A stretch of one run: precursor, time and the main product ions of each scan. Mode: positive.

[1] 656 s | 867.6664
203.048=7, 226.046=9, 233.152=5, 243.206=5, 269.156=5, 286.006=5, 288.161=8, 290.165=8, 308.116=8, 316.157=21, 317.172=7, 318.168=8, 319.175=5, 323.110=5, 334.164=7, 342.142=4, 355.067=10, 360.133=14, 362.159=100, 363.164=23, 373.217=8, 378.150=12, 379.188=5, 380.167=70, 406.222=7, 436.226=7, 437.242=14, 495.136=7, 553.997=9, 643.436=6, 711.487=5, 832.702=5, 850.182=5, 864.657=7, 865.646=9, 865.688=13

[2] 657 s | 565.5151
197.150=8, 208.198=10, 229.071=7, 250.253=8, 282.277=16, 283.284=16, 287.161=8, 310.298=15, 327.339=9, 339.266=8, 418.183=6, 506.297=7, 533.505=7, 546.518=3, 549.367=8, 551.323=6, 562.456=17, 562.513=3, 563.506=30, 563.575=10, 565.515=100

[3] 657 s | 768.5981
210.077=22, 232.143=12, 238.078=15, 240.067=12, 249.093=11, 250.135=15, 276.122=12, 278.137=56, 279.142=30, 294.141=23, 295.136=12, 304.117=21, 312.141=39, 322.130=38, 323.134=16, 340.140=23, 340.221=13, 349.202=11, 350.193=31, 368.202=21, 378.191=39, 391.276=18, 424.270=100, 425.273=19, 442.277=15, 464.319=12, 464.367=12, 480.330=54, 481.338=14, 509.389=14, 526.405=18, 555.400=12, 556.410=13, 558.419=11, 610.464=22, 702.527=11

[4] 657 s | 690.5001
187.150=6, 198.078=7, 207.107=5, 223.056=6, 239.051=7, 241.061=10, 243.080=7, 253.158=5, 263.184=6, 277.227=7, 307.305=5, 332.221=5, 351.249=6, 368.299=5, 382.184=7, 397.353=6, 406.349=5, 432.318=6, 446.546=6, 465.246=23, 466.255=6, 487.438=6, 521.295=5, 553.526=6, 575.497=7, 577.363=54, 578.376=31, 579.371=5, 580.388=6, 641.490=6, 669.473=6, 670.538=6, 673.710=6, 687.536=12, 688.506=5, 690.492=100

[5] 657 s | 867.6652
194.113=7, 244.171=6, 257.233=7, 265.099=6, 288.167=10, 290.186=10, 300.157=6, 318.172=16, 323.106=8, 334.164=9, 334.203=9, 335.167=9, 342.132=8, 349.289=11, 361.148=11, 362.159=100, 363.155=10, 364.154=6, 380.173=45, 380.216=6, 381.168=10, 393.191=6, 400.206=7, 407.366=7, 452.223=8, 472.255=8, 510.312=6, 542.377=6, 582.414=7, 599.271=15, 607.413=7, 770.476=6, 807.580=6, 810.598=8, 812.589=8, 865.614=7

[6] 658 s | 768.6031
204.105=8, 211.064=7, 211.097=8, 232.145=9, 238.068=16, 238.157=8, 250.143=23, 265.068=13, 267.084=8, 277.115=10, 278.139=100, 279.135=19, 294.130=12, 304.123=14, 322.128=57, 335.207=10, 336.137=10, 350.196=34, 368.207=30, 369.214=8, 391.282=16, 396.276=11, 424.266=42, 424.355=9, 425.266=21, 436.344=8, 442.281=12, 465.365=9, 480.333=38, 481.332=15, 498.337=11, 526.404=8, 554.407=11, 555.404=7, 582.470=11, 610.454=8

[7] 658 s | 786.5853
215.177=3, 218.160=5, 235.120=4, 237.084=3, 246.143=5, 247.164=4, 253.105=5, 262.144=4, 271.132=4, 275.085=3, 279.101=3, 280.080=3, 281.098=6, 290.134=5, 299.117=6, 313.123=3, 336.143=7, 348.179=4, 352.243=4, 353.160=4, 367.217=4, 370.319=3, 376.257=3, 378.243=3, 526.407=4, 560.387=4, 618.444=5, 672.457=4, 673.454=4, 674.456=5, 675.461=6, 676.495=3, 678.456=3, 783.594=3, 784.575=19, 786.584=100

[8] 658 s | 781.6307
174.124=9, 184.074=60, 195.003=11, 237.177=13, 239.254=10, 246.150=80, 247.146=15, 251.146=12, 267.174=12, 283.233=10, 287.238=10, 290.138=55, 291.139=11, 292.120=9, 292.159=12, 299.064=16, 308.148=12, 312.225=10, 316.114=20, 318.135=11, 332.262=11, 334.134=30, 336.144=100, 337.144=29, 356.069=13, 361.195=12, 392.201=15, 392.266=13, 393.210=14, 397.211=12, 404.239=12, 429.093=18, 446.158=10, 693.541=9, 778.538=22, 779.585=27

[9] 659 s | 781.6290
184.073=39, 204.151=7, 234.150=6, 244.134=11, 245.138=7, 246.147=46, 247.158=15, 263.236=5, 274.144=23, 279.091=7, 290.141=47, 291.141=16, 292.153=12, 304.186=5, 316.117=13, 318.098=5, 318.132=5, 318.155=8, 334.127=10, 336.095=5, 336.142=100, 337.146=17, 337.327=6, 359.356=5, 361.022=6, 362.189=5, 368.305=5, 392.212=12, 419.378=6, 432.103=7, 480.405=5, 526.352=5, 674.610=6, 721.550=5, 779.560=10, 779.602=6

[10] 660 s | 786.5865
184.074=2, 212.073=2, 225.039=2, 239.091=2, 241.069=2, 245.134=2, 246.153=5, 247.158=2, 261.118=2, 279.087=3, 280.099=2, 281.105=10, 291.139=4, 292.144=2, 299.136=2, 313.200=2, 348.257=3, 349.123=2, 351.207=2, 376.181=2, 407.297=2, 421.251=3, 433.207=2, 434.299=2, 505.276=2, 566.521=2, 575.513=2, 577.519=2, 663.439=2, 663.480=2, 672.433=6, 674.459=4, 675.474=3, 731.539=2, 784.582=12, 786.583=100

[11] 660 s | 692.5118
205.188=2, 207.098=3, 221.925=2, 233.085=2, 242.068=3, 264.052=3, 268.108=2, 299.135=2, 335.358=3, 340.211=2, 379.335=2, 390.375=2, 399.980=2, 432.127=3, 439.317=2, 449.274=2, 465.247=2, 467.259=2, 468.265=4, 530.444=2, 536.438=2, 547.246=2, 562.501=2, 577.379=5, 578.372=7, 579.388=27, 580.390=8, 581.387=4, 611.500=2, 635.174=3, 672.465=3, 689.499=33, 689.609=3, 690.502=23, 690.569=7, 692.515=100

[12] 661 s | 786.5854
179.144=2, 217.150=2, 219.166=2, 223.054=2, 241.079=2, 274.153=2, 279.084=3, 281.099=3, 293.146=2, 298.101=2, 305.207=3, 318.128=5, 321.207=2, 336.144=4, 337.143=4, 338.148=2, 339.106=2, 349.199=2, 351.207=2, 351.254=2, 362.341=2, 364.366=3, 369.232=3, 460.376=2, 504.188=2, 544.313=2, 551.513=2, 575.506=2, 594.284=3, 618.408=2, 672.435=2, 674.451=6, 721.594=2, 783.632=2, 784.565=14, 786.585=100

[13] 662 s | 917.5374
383.245=16, 448.305=22, 463.367=13, 501.242=15, 506.224=17, 519.236=17, 527.625=12, 533.217=19, 534.234=37, 535.222=43, 547.225=16, 555.294=14, 562.269=14, 563.248=13, 582.384=13, 589.243=15, 599.494=28, 605.547=16, 606.242=25, 607.252=14, 609.224=14, 611.252=13, 620.262=100, 621.265=53, 621.361=13, 622.264=25, 641.248=13, 643.251=30, 650.268=27, 823.543=13, 840.526=18, 881.533=18, 899.522=67, 900.539=39, 901.572=18, 917.539=85

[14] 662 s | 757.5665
201.134=4, 244.131=3, 248.172=4, 261.149=3, 262.223=4, 277.057=4, 299.061=4, 308.298=4, 335.155=4, 367.271=3, 401.417=3, 414.998=3, 417.231=3, 431.252=5, 440.383=5, 451.135=3, 475.287=3, 475.346=3, 487.450=3, 495.412=5, 515.377=6, 544.370=6, 584.249=3, 591.533=4, 598.501=4, 615.775=3, 621.475=5, 641.488=4, 645.473=4, 646.461=4, 693.343=4, 701.575=3, 720.357=4, 720.578=4, 755.514=9, 757.569=100

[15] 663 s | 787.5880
207.098=6, 221.156=5, 237.103=5, 241.072=17, 246.154=6, 253.104=6, 257.069=6, 260.246=5, 262.963=5, 277.067=6, 281.100=19, 281.126=7, 297.144=7, 299.110=7, 321.201=6, 323.114=5, 334.202=7, 352.225=5, 400.977=5, 425.296=5, 507.315=8, 533.259=5, 560.297=6, 590.361=5, 618.425=5, 657.342=5, 674.469=12, 676.487=5, 701.508=8, 703.521=5, 713.614=6, 725.616=5, 784.564=23, 785.576=22, 785.720=9, 787.588=100

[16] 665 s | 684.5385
177.129=5, 195.070=6, 196.074=4, 197.072=6, 211.057=7, 218.138=5, 221.046=37, 222.046=10, 223.060=14, 224.065=6, 239.056=100, 240.067=9, 241.070=40, 242.072=5, 245.148=9, 245.229=4, 255.139=6, 257.062=5, 259.077=6, 270.154=6, 295.120=15, 313.136=9, 323.334=5, 348.273=4, 409.232=6, 424.166=4, 447.459=5, 465.250=8, 481.395=6, 496.265=5, 518.385=4, 547.367=5, 577.373=8, 608.389=4, 681.516=4, 682.637=4

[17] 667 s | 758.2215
223.082=11, 225.040=53, 226.053=12, 239.095=19, 240.093=16, 273.103=15, 275.065=12, 281.051=34, 282.046=11, 282.103=13, 285.002=17, 299.061=100, 300.055=38, 301.056=12, 308.288=11, 328.964=10, 341.016=35, 342.022=21, 344.976=19, 355.070=42, 356.068=14, 359.031=58, 359.334=12, 360.028=26, 382.368=11, 415.039=72, 415.088=11, 417.024=22, 429.086=45, 431.087=15, 517.489=20, 533.494=20, 636.455=12, 719.456=10, 755.503=12, 756.591=13

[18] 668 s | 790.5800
193.128=8, 195.009=11, 251.126=9, 253.116=10, 275.205=11, 299.083=9, 299.155=10, 305.217=6, 306.037=11, 306.173=7, 311.081=9, 314.129=6, 343.137=5, 364.287=5, 366.224=7, 462.233=6, 479.332=5, 481.293=8, 530.344=7, 549.327=6, 557.280=6, 577.390=5, 593.378=16, 607.382=6, 615.505=6, 637.307=6, 663.491=6, 676.463=6, 677.512=7, 734.529=8, 786.579=25, 787.503=15, 787.584=17, 788.532=10, 788.623=14, 790.577=100

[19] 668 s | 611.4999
181.049=13, 187.117=11, 189.158=12, 194.132=18, 197.172=9, 237.146=9, 243.135=14, 262.143=12, 279.162=15, 296.274=7, 298.747=10, 311.306=9, 325.234=10, 331.192=10, 331.228=9, 333.202=100, 334.207=22, 336.215=13, 355.073=20, 357.066=6, 360.032=7, 390.424=7, 415.046=9, 463.448=10, 474.437=11, 543.455=6, 555.512=7, 557.528=7, 563.549=8, 568.042=10, 573.488=8, 608.418=9, 608.475=8, 609.242=7, 609.343=6, 611.495=10

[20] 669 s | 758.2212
221.084=11, 225.044=20, 226.045=4, 239.094=30, 240.096=6, 266.997=4, 281.052=26, 282.053=8, 283.042=4, 285.005=4, 295.102=4, 299.061=100, 300.063=26, 301.059=17, 326.965=5, 341.017=26, 342.020=6, 344.979=8, 345.978=5, 355.069=41, 356.069=10, 357.069=4, 359.029=60, 360.029=16, 361.030=12, 415.036=45, 416.034=12, 417.035=12, 429.087=21, 430.087=8, 431.091=9, 475.008=7, 476.003=4, 493.015=4, 503.105=9, 504.114=5

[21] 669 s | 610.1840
221.086=18, 225.042=4, 239.095=53, 240.093=11, 241.096=10, 266.996=13, 268.000=7, 268.978=17, 281.053=17, 282.048=9, 285.010=75, 286.011=9, 287.004=7, 299.063=47, 300.061=13, 303.021=6, 326.959=4, 333.204=10, 344.979=6, 355.070=100, 356.070=44, 357.073=16, 358.070=5, 359.023=4, 373.086=10, 374.081=5, 400.983=10, 401.979=15, 402.981=10, 415.034=7, 417.036=5, 418.996=25, 420.000=4, 421.001=5, 531.237=4, 608.306=4

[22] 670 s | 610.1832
221.084=17, 222.082=5, 225.043=6, 239.095=43, 240.096=8, 241.092=4, 266.999=13, 268.000=6, 268.980=7, 281.051=22, 282.051=5, 283.029=4, 285.009=45, 286.010=12, 287.008=6, 299.062=50, 300.063=16, 301.059=7, 303.019=8, 326.962=4, 344.975=10, 355.070=100, 356.070=34, 357.070=16, 358.061=4, 359.028=5, 373.081=8, 374.082=4, 400.986=17, 401.985=8, 402.977=3, 415.037=11, 416.036=5, 418.994=21, 419.996=9, 420.994=5

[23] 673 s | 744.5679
193.167=6, 195.006=5, 232.120=9, 243.173=5, 251.114=10, 282.131=7, 287.073=6, 290.185=10, 320.163=11, 321.166=7, 334.181=18, 335.180=10, 335.207=5, 346.183=5, 357.186=7, 382.177=6, 403.256=12, 422.341=5, 442.227=4, 474.356=6, 487.303=5, 539.370=10, 540.396=5, 559.499=5, 565.406=5, 600.504=7, 601.494=8, 641.553=5, 657.459=6, 658.411=6, 687.574=6, 690.459=7, 741.615=5, 742.521=8, 742.551=10, 744.570=100

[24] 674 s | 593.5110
233.150=5, 255.235=8, 293.241=10, 310.313=21, 311.320=5, 329.224=6, 339.338=10, 363.278=4, 394.384=8, 423.268=10, 433.429=7, 446.406=5, 447.376=11, 462.428=7, 465.479=6, 469.307=6, 475.968=5, 505.242=7, 509.445=4, 519.421=4, 533.238=8, 535.388=6, 538.539=8, 541.500=5, 548.268=5, 561.422=6, 564.238=11, 569.482=7, 590.459=7, 590.552=14, 591.333=7, 591.483=15, 591.535=29, 593.509=100

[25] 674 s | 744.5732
200.066=11, 201.003=15, 223.076=9, 225.096=16, 231.076=10, 241.236=8, 251.108=9, 252.103=13, 263.103=11, 280.137=10, 281.144=10, 283.270=10, 303.133=14, 310.279=8, 317.197=12, 320.161=41, 322.170=14, 334.179=16, 358.187=9, 402.239=17, 403.237=10, 415.028=9, 429.031=9, 510.356=12, 552.504=9, 600.516=13, 603.555=10, 674.497=14, 676.506=14, 690.641=9, 728.540=10, 741.505=21, 742.465=11, 742.521=28, 742.642=9, 744.577=100

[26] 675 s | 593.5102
183.032=10, 193.083=5, 197.156=7, 225.042=6, 310.306=41, 311.310=8, 404.213=7, 419.423=6, 450.514=8, 477.254=6, 481.469=4, 491.268=6, 494.363=7, 505.485=7, 516.279=4, 517.499=6, 524.513=6, 526.497=3, 530.470=3, 533.245=11, 540.576=6, 550.938=6, 561.508=4, 565.234=5, 573.501=6, 575.271=4, 590.506=8, 590.549=8, 591.555=11, 593.514=100

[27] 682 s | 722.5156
195.174=2, 202.799=2, 233.154=3, 320.248=3, 383.150=3, 439.206=4, 444.168=3, 467.320=3, 469.200=7, 495.262=57, 496.269=16, 497.275=5, 551.325=100, 552.328=29, 553.344=8, 560.548=3, 606.248=3, 607.390=74, 608.399=37, 608.691=2, 609.388=5, 610.392=3, 611.421=4, 634.158=3, 651.476=5, 663.465=13, 663.567=3, 664.460=10, 665.455=5, 685.432=32, 686.434=6, 687.529=3, 719.369=2, 720.565=4, 720.635=3, 722.519=3

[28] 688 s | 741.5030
182.132=14, 289.209=7, 321.171=11, 325.316=8, 375.241=9, 404.432=9, 440.207=5, 457.250=5, 463.073=8, 495.277=13, 509.366=12, 531.237=8, 599.504=16, 600.499=7, 602.337=10, 615.381=6, 618.576=6, 621.475=7, 631.403=7, 647.444=8, 690.571=5, 738.504=7, 739.560=12, 741.509=100

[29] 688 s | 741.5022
187.153=4, 191.107=5, 209.080=4, 235.099=8, 235.166=3, 242.134=4, 243.210=5, 256.219=5, 309.132=4, 317.145=3, 320.164=3, 332.201=3, 334.183=10, 344.250=4, 348.227=5, 352.242=3, 433.250=5, 465.309=7, 474.383=3, 476.486=5, 477.035=4, 522.400=3, 538.527=4, 599.521=3, 600.494=5, 627.414=4, 635.229=3, 660.623=4, 661.895=5, 662.583=4, 689.501=3, 703.607=3, 710.570=4, 739.539=7, 739.579=4, 741.503=100

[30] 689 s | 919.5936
367.117=42, 401.672=29, 402.358=49, 430.109=18, 482.154=16, 503.321=29, 517.217=18, 557.229=13, 565.961=34, 569.213=90, 570.218=48, 581.294=18, 592.267=22, 598.476=26, 600.516=23, 621.224=24, 623.234=28, 642.336=39, 644.225=29, 645.243=48, 646.224=24, 677.427=21, 678.991=20, 735.478=24, 790.007=12, 790.984=12, 850.014=14, 884.801=11, 901.534=29, 917.677=29, 919.602=100

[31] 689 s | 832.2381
221.087=16, 225.043=22, 226.047=6, 239.094=32, 240.011=9, 240.096=9, 266.996=8, 281.051=13, 282.053=18, 285.012=7, 299.062=38, 300.061=24, 301.058=9, 302.073=8, 303.017=6, 334.146=6, 355.069=100, 356.072=40, 357.073=15, 359.027=6, 360.033=6, 373.077=9, 374.070=6, 399.168=6, 400.987=6, 415.042=17, 416.033=17, 417.036=9, 419.994=11, 429.089=21, 489.049=7, 490.054=8, 599.283=6, 707.347=6, 719.495=6, 830.074=6

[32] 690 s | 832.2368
221.089=11, 225.046=11, 239.093=30, 240.097=7, 267.000=12, 268.973=6, 281.048=25, 283.060=10, 285.003=13, 295.098=11, 299.060=87, 300.070=11, 301.054=13, 302.124=5, 313.113=8, 341.020=21, 344.977=13, 355.069=100, 356.074=32, 356.118=6, 357.076=13, 359.027=30, 360.032=5, 361.039=6, 373.076=11, 393.117=5, 400.970=8, 402.985=7, 415.030=11, 416.039=6, 418.992=15, 429.090=8, 430.082=12, 603.540=6, 829.605=5, 830.643=7

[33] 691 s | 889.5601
209.119=16, 309.111=15, 415.280=17, 445.337=12, 459.804=15, 496.223=13, 505.463=12, 506.216=17, 549.200=15, 549.247=19, 551.232=68, 552.233=41, 592.272=9, 593.282=60, 593.349=12, 594.276=24, 595.290=14, 608.281=14, 608.402=9, 609.310=13, 610.236=65, 611.249=70, 612.257=93, 612.316=9, 613.282=13, 804.896=10, 830.611=19, 855.486=23, 870.548=12, 870.620=11, 872.582=13, 885.722=13, 886.556=19, 886.769=16, 887.548=100, 887.669=12

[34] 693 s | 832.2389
207.031=7, 221.083=12, 225.041=24, 239.095=44, 240.094=11, 241.092=5, 266.999=7, 268.984=4, 281.049=16, 285.012=16, 286.005=9, 299.060=67, 300.064=21, 301.057=7, 313.105=3, 341.014=7, 343.007=5, 344.975=5, 355.069=100, 356.071=31, 357.071=7, 359.027=22, 360.027=11, 373.081=11, 400.983=5, 415.035=22, 416.038=10, 417.031=6, 418.990=6, 429.092=10, 430.084=8, 431.097=8, 433.045=5, 489.061=8, 490.050=4, 503.109=7

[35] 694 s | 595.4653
299.055=7, 309.333=17, 310.312=64, 310.928=4, 311.314=15, 312.311=6, 317.172=100, 318.178=27, 319.175=11, 327.330=15, 328.337=10, 330.279=13, 369.205=6, 411.216=5, 422.308=7, 463.220=3, 533.265=5, 536.316=10, 550.260=6, 578.467=9, 578.554=5, 592.505=6, 593.273=12, 593.384=9, 593.483=9, 593.566=6

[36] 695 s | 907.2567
221.090=17, 225.047=28, 239.091=45, 240.125=22, 245.157=11, 266.996=11, 281.048=11, 299.057=47, 300.060=15, 313.105=10, 341.030=10, 355.068=100, 357.077=19, 359.026=41, 360.030=28, 361.033=18, 369.122=13, 373.084=14, 415.047=17, 416.081=12, 419.986=10, 429.093=51, 430.097=11, 431.095=40, 432.089=18, 475.005=10, 520.250=17, 584.226=10, 593.270=22, 605.271=11, 625.263=10, 887.556=11, 903.567=15, 904.561=20, 905.585=28, 905.733=12

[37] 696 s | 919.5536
505.253=42, 515.252=34, 519.289=33, 522.224=38, 536.249=34, 536.273=51, 548.276=59, 549.265=44, 563.277=29, 578.299=97, 581.283=74, 591.254=100, 593.278=36, 604.264=51, 609.271=72, 611.273=31, 622.274=47, 623.234=29, 623.276=50, 624.274=41, 641.312=30, 644.230=51, 646.172=29, 663.285=37, 665.427=46, 678.450=48, 830.522=35, 837.512=30, 849.551=43, 901.543=48, 901.616=32, 902.536=36, 903.548=48, 916.188=44, 916.677=42, 917.519=31

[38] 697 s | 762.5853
223.075=17, 291.208=10, 301.051=16, 335.292=17, 357.059=12, 417.200=11, 476.009=15, 484.155=10, 494.339=12, 494.381=15, 495.347=10, 496.260=10, 505.370=10, 538.286=9, 539.326=11, 547.468=16, 550.451=11, 565.511=11, 597.425=9, 604.459=30, 605.461=11, 606.472=18, 607.404=15, 608.389=15, 615.501=11, 616.308=9, 650.457=36, 653.466=12, 664.507=10, 695.599=15, 720.456=9, 747.539=9, 759.550=13, 759.991=10, 760.552=9, 762.594=100

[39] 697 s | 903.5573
221.080=28, 226.042=18, 239.096=31, 281.050=39, 285.014=25, 287.008=19, 295.102=14, 299.062=52, 315.107=14, 339.105=15, 355.069=100, 356.070=42, 358.708=14, 359.032=20, 360.023=20, 418.996=14, 429.083=21, 429.128=16, 430.091=30, 462.262=16, 520.246=47, 521.252=27, 576.242=16, 593.263=22, 606.287=21, 607.212=18, 609.256=18, 625.271=16, 882.873=19, 885.575=17, 886.566=34, 900.705=18, 901.551=14, 901.628=20, 901.707=15, 903.566=57

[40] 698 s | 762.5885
245.148=10, 299.057=14, 300.079=9, 320.096=12, 333.160=9, 336.239=11, 353.229=14, 380.198=8, 430.342=13, 449.324=12, 468.403=11, 492.323=16, 494.336=18, 533.509=9, 576.365=10, 591.465=17, 604.437=11, 606.463=35, 607.465=11, 611.540=10, 619.464=8, 621.480=20, 650.440=10, 664.312=8, 704.611=11, 719.623=17, 729.538=9, 743.648=9, 747.524=9, 758.506=11, 759.524=10, 759.578=13, 760.586=10, 760.627=13, 761.021=14, 762.588=100

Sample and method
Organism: Trachymyrmex septentrionalis fungus garden
Mass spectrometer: maXis
Method: C18 reversed phase, ESI, maXis Q-TOF
Material: fungus garden
Extract: dichloromethane/methanol
Data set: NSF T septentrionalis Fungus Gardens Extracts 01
